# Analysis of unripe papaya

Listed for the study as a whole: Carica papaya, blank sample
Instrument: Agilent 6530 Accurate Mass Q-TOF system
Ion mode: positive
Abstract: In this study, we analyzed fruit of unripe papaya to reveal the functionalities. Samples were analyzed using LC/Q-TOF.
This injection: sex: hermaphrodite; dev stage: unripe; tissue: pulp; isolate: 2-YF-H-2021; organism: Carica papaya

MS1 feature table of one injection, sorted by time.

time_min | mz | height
8.87 | 128.951 | 1.5e3
8.90 | 203.050 | 1.4e3
8.91 | 149.952 | 3.6e3
8.93 | 140.955 | 1.5e3
8.94 | 182.976 | 2.2e3
8.95 | 152.036 | 1.7e3
8.95 | 128.024 | 1.6e3
8.96 | 133.066 | 1.3e3
9.02 | 140.954 | 1.5e3
9.08 | 128.024 | 1.3e3
9.13 | 175.974 | 1.5e3
9.16 | 129.021 | 1.4e3
9.17 | 182.978 | 1.6e3
9.18 | 312.088 | 1.3e3
9.19 | 490.063 | 2.4e3
9.20 | 474.050 | 1.4e3
9.20 | 180.085 | 1.7e3
9.20 | 152.041 | 1.3e3
9.21 | 180.088 | 1.4e3
9.21 | 473.049 | 3.6e3
9.21 | 352.082 | 1.4e3
9.22 | 331.100 | 1.8e3
9.22 | 383.008 | 1.5e3
9.24 | 448.001 | 3.0e3
9.24 | 170.045 | 2.4e3
9.24 | 134.060 | 1.3e3
9.25 | 506.039 | 1.4e3
9.26 | 434.022 | 2.8e3
9.26 | 169.049 | 4.0e3
9.27 | 152.040 | 1.3e3
9.28 | 168.150 | 1.5e3
9.28 | 490.063 | 2.8e3
9.28 | 383.008 | 1.6e3
9.28 | 463.974 | 1.3e3
9.28 | 182.980 | 1.7e3
9.30 | 152.043 | 1.4e3
9.31 | 145.047 | 1.5e3
9.31 | 370.230 | 2.8e3
9.31 | 91.054 | 2.2e3
9.38 | 140.955 | 1.3e3
9.38 | 152.038 | 1.4e3
9.39 | 182.977 | 1.4e3
9.40 | 232.978 | 1.3e3
9.43 | 182.980 | 1.5e3
9.43 | 128.024 | 1.5e3
9.44 | 370.231 | 3.1e3
9.47 | 130.967 | 1.7e3
9.50 | 130.965 | 1.8e3
9.50 | 152.036 | 1.3e3
9.52 | 182.978 | 1.8e3
9.55 | 151.948 | 2.1e3
9.56 | 140.953 | 1.3e3
9.56 | 232.978 | 1.3e3
9.58 | 370.230 | 2.0e3
9.58 | 128.951 | 1.7e3
9.58 | 185.064 | 1.3e3
9.59 | 432.020 | 1.5e3
9.61 | 116.053 | 1.3e3
9.62 | 152.037 | 1.4e3
9.62 | 158.000 | 2.2e3
9.64 | 153.032 | 1.4e3
9.67 | 158.003 | 2.1e3
9.68 | 182.980 | 1.7e3
9.68 | 149.043 | 1.4e3
9.71 | 153.948 | 1.6e3
9.74 | 175.975 | 1.5e3
9.75 | 370.235 | 1.3e3
9.75 | 223.986 | 1.4e3
9.77 | 130.965 | 2.0e3
9.78 | 125.985 | 4.1e3
9.78 | 143.000 | 3.0e3
9.78 | 182.978 | 1.9e3
9.80 | 129.020 | 1.3e3
9.83 | 158.001 | 2.3e3
9.84 | 153.949 | 1.6e3
9.85 | 140.953 | 1.6e3
9.86 | 111.009 | 2.8e3
9.86 | 133.067 | 1.5e3
9.87 | 175.974 | 1.4e3
9.87 | 186.958 | 1.3e3
9.89 | 140.957 | 1.4e3
9.91 | 203.053 | 1.5e3
9.94 | 152.036 | 1.4e3
9.94 | 129.021 | 1.3e3
9.95 | 203.050 | 1.6e3
9.95 | 128.025 | 1.8e3
9.97 | 140.955 | 1.9e3
9.99 | 185.065 | 1.3e3
10.01 | 128.950 | 1.4e3
10.01 | 223.987 | 1.4e3
10.01 | 151.949 | 2.4e3
10.01 | 203.051 | 1.8e3
10.02 | 143.000 | 2.8e3
10.07 | 232.979 | 1.4e3
10.08 | 182.979 | 1.8e3
10.09 | 140.953 | 1.5e3
10.10 | 182.976 | 1.7e3
10.11 | 143.001 | 2.6e3
10.13 | 128.951 | 1.5e3
10.14 | 182.982 | 1.9e3
10.15 | 158.001 | 2.1e3
10.16 | 130.966 | 2.0e3
10.16 | 152.036 | 1.7e3
10.18 | 203.051 | 1.6e3
10.19 | 143.003 | 2.6e3
10.20 | 153.033 | 1.4e3
10.21 | 182.981 | 1.8e3
10.26 | 143.000 | 2.9e3
10.26 | 128.952 | 1.7e3
10.26 | 84.960 | 4.0e3
10.26 | 153.949 | 1.4e3
10.30 | 203.050 | 1.5e3
10.31 | 223.988 | 1.3e3
10.35 | 133.068 | 1.5e3
10.36 | 232.977 | 1.3e3
10.36 | 129.020 | 1.4e3
10.36 | 203.051 | 1.3e3
10.37 | 128.952 | 1.5e3
10.38 | 182.979 | 2.1e3
10.38 | 158.002 | 1.9e3
10.40 | 143.000 | 2.5e3
10.41 | 186.957 | 1.4e3
10.43 | 182.982 | 1.9e3
10.43 | 232.981 | 1.3e3
10.44 | 129.022 | 1.5e3
10.45 | 152.036 | 1.7e3
10.48 | 140.956 | 1.4e3
10.48 | 185.064 | 1.3e3
10.48 | 158.004 | 1.9e3
10.52 | 149.952 | 4.1e3
10.53 | 153.949 | 1.7e3
10.53 | 128.951 | 1.5e3
10.54 | 153.032 | 1.4e3
10.55 | 140.955 | 1.6e3
10.56 | 158.001 | 1.6e3
10.59 | 182.982 | 2.0e3
10.62 | 158.001 | 2.3e3
10.66 | 128.951 | 1.4e3
10.67 | 140.956 | 1.6e3
10.67 | 157.999 | 1.9e3
10.68 | 143.001 | 2.9e3
10.69 | 182.980 | 2.4e3
10.71 | 151.949 | 2.6e3
10.71 | 142.998 | 2.3e3
10.71 | 223.988 | 1.4e3
10.72 | 203.051 | 1.5e3
10.72 | 158.002 | 1.7e3
10.72 | 175.977 | 1.4e3
10.73 | 130.965 | 2.3e3
10.77 | 129.022 | 1.6e3
10.81 | 153.033 | 1.5e3
10.81 | 203.051 | 1.3e3
10.81 | 158.001 | 2.1e3
10.82 | 175.975 | 1.5e3
10.85 | 128.951 | 1.7e3
10.87 | 175.974 | 1.3e3
10.90 | 130.967 | 2.0e3
10.90 | 152.036 | 1.7e3
10.90 | 203.052 | 1.5e3
10.90 | 152.038 | 1.3e3
10.95 | 122.962 | 1.6e3
10.98 | 128.025 | 1.8e3
10.98 | 151.949 | 2.2e3
10.98 | 182.981 | 2.1e3
10.98 | 232.979 | 1.5e3
10.99 | 185.064 | 1.3e3
11.02 | 169.052 | 1.5e3
11.04 | 140.955 | 1.8e3
11.04 | 232.980 | 1.3e3
11.05 | 157.998 | 1.6e3
11.06 | 116.052 | 1.3e3
11.07 | 128.951 | 1.7e3
11.07 | 158.001 | 2.1e3
11.07 | 133.067 | 1.5e3
11.07 | 153.950 | 1.4e3
11.08 | 182.978 | 1.8e3
11.09 | 129.021 | 1.4e3
11.09 | 157.998 | 1.7e3
11.09 | 175.975 | 1.5e3
11.10 | 128.023 | 1.4e3
11.12 | 143.000 | 3.0e3
11.12 | 232.977 | 1.6e3
11.13 | 182.980 | 2.1e3
11.18 | 153.033 | 1.4e3
11.19 | 152.035 | 1.6e3
11.21 | 182.981 | 2.0e3
11.21 | 66.019 | 1.4e3
11.22 | 140.955 | 1.4e3
11.25 | 112.006 | 3.1e3
11.25 | 129.021 | 1.5e3
11.26 | 153.949 | 2.0e3
11.26 | 97.968 | 4.3e3
11.26 | 111.010 | 3.2e3
11.27 | 203.051 | 1.3e3
11.28 | 140.953 | 1.3e3
11.30 | 232.980 | 1.5e3
11.31 | 223.987 | 1.4e3
11.32 | 158.001 | 2.1e3
11.32 | 152.035 | 1.4e3
11.33 | 128.951 | 1.6e3
